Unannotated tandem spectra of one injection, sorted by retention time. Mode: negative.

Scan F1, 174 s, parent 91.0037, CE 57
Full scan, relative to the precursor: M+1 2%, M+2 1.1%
strong (>30%): 57.415 74.617

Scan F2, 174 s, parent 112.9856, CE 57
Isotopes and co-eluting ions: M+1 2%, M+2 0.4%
strong (>30%): 68.996
weak (<5%): 112.986

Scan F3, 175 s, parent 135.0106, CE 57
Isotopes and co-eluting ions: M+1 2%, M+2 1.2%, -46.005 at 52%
strong (>30%): 80.965 115.219 62.384 103.260 59.283 63.240 67.601

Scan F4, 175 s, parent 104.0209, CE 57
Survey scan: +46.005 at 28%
strong (>30%): 51.046 51.774 81.945

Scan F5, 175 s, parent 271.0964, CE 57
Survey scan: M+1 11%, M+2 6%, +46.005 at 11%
strong (>30%): 209.079
medium (5-30%): 183.082 116.996 139.093 166.994
weak (<5%): 77.923 196.984

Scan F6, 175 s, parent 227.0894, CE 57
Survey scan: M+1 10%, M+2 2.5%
strong (>30%): 183.082 165.072 227.090 92.996
medium (5-30%): 142.992 139.093 162.999 121.082 187.000 209.080 102.962 111.013 108.890 116.997
weak (<5%): 61.077

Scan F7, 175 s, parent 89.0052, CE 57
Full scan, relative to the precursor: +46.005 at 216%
strong (>30%): 87.174 80.625

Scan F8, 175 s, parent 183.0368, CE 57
strong (>30%): 139.092

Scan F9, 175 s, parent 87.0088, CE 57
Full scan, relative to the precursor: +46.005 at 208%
strong (>30%): 87.009 50.777 59.326 69.390 59.804 54.843

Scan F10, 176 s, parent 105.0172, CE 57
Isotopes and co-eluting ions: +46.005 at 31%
strong (>30%): 101.033 74.536 92.166 67.938 54.305

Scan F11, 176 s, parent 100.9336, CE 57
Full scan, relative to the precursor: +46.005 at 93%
strong (>30%): 100.933 71.438 84.289

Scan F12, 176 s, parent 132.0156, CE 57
strong (>30%): 60.030 132.013 74.432 61.473

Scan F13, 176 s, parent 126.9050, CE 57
strong (>30%): 126.905
weak (<5%): 53.100

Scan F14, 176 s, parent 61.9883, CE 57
strong (>30%): 61.988

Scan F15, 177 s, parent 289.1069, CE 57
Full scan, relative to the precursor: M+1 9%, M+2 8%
strong (>30%): 183.082
medium (5-30%): 139.092 92.996 162.136

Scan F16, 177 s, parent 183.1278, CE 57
strong (>30%): 139.092

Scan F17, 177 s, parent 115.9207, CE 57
strong (>30%): 99.926 115.920
medium (5-30%): 78.303

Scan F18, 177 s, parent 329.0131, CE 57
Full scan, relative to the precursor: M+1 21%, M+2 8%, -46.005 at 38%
strong (>30%): 239.017 283.008 193.985 139.093
medium (5-30%): 168.990 183.082 195.028 272.133 298.098 69.937

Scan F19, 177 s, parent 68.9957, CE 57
strong (>30%): 68.996
medium (5-30%): 65.363
weak (<5%): 67.317 62.216

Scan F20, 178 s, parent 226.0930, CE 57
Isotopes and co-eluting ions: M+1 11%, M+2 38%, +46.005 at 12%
strong (>30%): 165.072 183.082 226.094 69.023
medium (5-30%): 88.025

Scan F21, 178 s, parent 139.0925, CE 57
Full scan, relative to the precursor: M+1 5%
strong (>30%): 139.092
medium (5-30%): 64.969 104.925

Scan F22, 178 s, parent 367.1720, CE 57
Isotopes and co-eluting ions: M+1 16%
strong (>30%): 183.082
medium (5-30%): 139.092 130.239 59.786 57.705 76.478 146.061 202.365 155.799 52.369 165.451 58.685 120.700

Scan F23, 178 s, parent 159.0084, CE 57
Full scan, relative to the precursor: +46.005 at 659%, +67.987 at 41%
strong (>30%): 131.014
medium (5-30%): 159.009 87.007 116.928 92.996
weak (<5%): 148.808 138.060

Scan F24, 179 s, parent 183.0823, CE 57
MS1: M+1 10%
strong (>30%): 139.092 183.082
weak (<5%): 139.125 136.071

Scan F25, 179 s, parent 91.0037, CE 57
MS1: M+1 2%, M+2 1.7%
strong (>30%): 89.223 56.562 52.280 57.485

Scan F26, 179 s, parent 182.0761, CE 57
strong (>30%): 139.093
medium (5-30%): 138.086 182.076
weak (<5%): 134.758 59.587 132.368 138.217 104.774

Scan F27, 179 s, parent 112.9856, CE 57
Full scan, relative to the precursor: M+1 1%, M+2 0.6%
strong (>30%): 68.996
weak (<5%): 112.986

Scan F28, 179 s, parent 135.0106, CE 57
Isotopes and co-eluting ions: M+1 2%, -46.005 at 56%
strong (>30%): 80.965 106.279 92.764 82.513 56.432

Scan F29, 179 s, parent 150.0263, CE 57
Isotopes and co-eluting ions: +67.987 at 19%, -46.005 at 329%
strong (>30%): 130.017
medium (5-30%): 104.021 63.005 87.935 60.030

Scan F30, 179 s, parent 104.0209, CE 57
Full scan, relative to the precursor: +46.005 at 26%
strong (>30%): 70.564 96.047 66.817 60.467 91.170 57.162

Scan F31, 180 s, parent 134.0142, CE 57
strong (>30%): 80.965
medium (5-30%): 79.957

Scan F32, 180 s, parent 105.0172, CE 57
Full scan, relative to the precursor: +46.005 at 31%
strong (>30%): 67.799 102.807 62.437 62.115 69.461 103.039 67.023

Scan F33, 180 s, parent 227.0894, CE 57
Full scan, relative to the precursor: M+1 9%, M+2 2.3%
strong (>30%): 183.082 227.089 165.072 92.996 142.993 162.999
medium (5-30%): 139.093 130.135

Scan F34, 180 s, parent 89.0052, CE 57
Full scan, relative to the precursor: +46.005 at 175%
strong (>30%): 89.024

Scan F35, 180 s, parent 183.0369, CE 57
strong (>30%): 139.092
weak (<5%): 136.070

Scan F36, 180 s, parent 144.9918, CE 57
strong (>30%): 115.921
medium (5-30%): 80.996 99.926 132.331 85.710

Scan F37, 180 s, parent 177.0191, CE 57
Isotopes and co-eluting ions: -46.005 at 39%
strong (>30%): 92.996 113.002
medium (5-30%): 131.015 86.068 156.990

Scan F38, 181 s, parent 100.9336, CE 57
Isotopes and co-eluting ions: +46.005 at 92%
strong (>30%): 100.934 51.745
medium (5-30%): 70.230

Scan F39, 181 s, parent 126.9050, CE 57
strong (>30%): 126.905
weak (<5%): 118.443 83.050 73.302 79.851 115.295 74.696

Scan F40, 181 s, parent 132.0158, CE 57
strong (>30%): 52.281 51.494 74.224 71.188 91.928

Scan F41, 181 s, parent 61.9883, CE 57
strong (>30%): 61.988

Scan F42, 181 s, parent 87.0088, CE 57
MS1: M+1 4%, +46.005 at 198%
strong (>30%): 87.009 76.909 53.785

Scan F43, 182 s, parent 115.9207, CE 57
strong (>30%): 115.921 99.926
medium (5-30%): 88.040 56.063 75.048

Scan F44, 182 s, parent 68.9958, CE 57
strong (>30%): 68.996

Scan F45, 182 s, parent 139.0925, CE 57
strong (>30%): 139.092 84.715 56.474

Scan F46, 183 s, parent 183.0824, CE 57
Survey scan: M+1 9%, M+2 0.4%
strong (>30%): 183.082 139.093
weak (<5%): 112.985

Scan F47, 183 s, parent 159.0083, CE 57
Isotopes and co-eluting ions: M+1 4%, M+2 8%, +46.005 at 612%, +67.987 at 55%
strong (>30%): 131.014
medium (5-30%): 92.996 159.008 149.130

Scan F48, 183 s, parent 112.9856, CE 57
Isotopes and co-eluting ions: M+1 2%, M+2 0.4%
strong (>30%): 68.996
weak (<5%): 112.986

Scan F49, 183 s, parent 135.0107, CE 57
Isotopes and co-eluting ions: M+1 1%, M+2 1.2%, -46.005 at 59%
strong (>30%): 55.007 79.985 90.040

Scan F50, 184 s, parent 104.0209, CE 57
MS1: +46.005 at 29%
strong (>30%): 74.314 64.622 71.496 65.904 60.742

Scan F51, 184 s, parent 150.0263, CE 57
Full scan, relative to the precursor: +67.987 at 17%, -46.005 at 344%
strong (>30%): 130.018
medium (5-30%): 104.021 129.155 85.930 88.924

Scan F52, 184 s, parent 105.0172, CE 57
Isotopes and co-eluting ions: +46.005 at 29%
strong (>30%): 91.307 66.939 53.996 57.203

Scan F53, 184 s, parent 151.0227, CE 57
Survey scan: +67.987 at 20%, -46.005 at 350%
strong (>30%): 131.014 79.957 88.041
medium (5-30%): 52.999 123.862

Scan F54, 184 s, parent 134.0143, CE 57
strong (>30%): 80.965
medium (5-30%): 104.927 118.135

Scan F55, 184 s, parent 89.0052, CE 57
strong (>30%): 55.642 61.010

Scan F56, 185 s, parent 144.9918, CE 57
strong (>30%): 115.921 80.995
medium (5-30%): 73.895 59.932

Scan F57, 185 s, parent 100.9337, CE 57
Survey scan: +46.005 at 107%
strong (>30%): 99.926
medium (5-30%): 100.933
weak (<5%): 100.926 101.081

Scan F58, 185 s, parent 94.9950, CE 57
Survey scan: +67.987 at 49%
strong (>30%): 94.995
medium (5-30%): 56.146

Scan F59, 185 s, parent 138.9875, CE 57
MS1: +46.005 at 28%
strong (>30%): 69.145 83.402

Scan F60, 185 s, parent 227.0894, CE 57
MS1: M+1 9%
strong (>30%): 92.996 162.999 142.992 165.072 183.082 227.090
medium (5-30%): 197.906 114.061 93.911

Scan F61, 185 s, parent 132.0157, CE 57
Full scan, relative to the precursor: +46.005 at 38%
strong (>30%): 83.891 118.449 118.966 106.153 51.993 80.695 57.249

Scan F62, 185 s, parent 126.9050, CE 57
strong (>30%): 126.905
weak (<5%): 83.916 79.072 106.002

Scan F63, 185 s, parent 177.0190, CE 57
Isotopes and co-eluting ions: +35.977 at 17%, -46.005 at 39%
strong (>30%): 92.996
medium (5-30%): 113.002 131.016 132.012 150.943 132.085

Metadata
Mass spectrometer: Thermo Q Exactive HF hybrid Orbitrap
Run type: blank
Dataset: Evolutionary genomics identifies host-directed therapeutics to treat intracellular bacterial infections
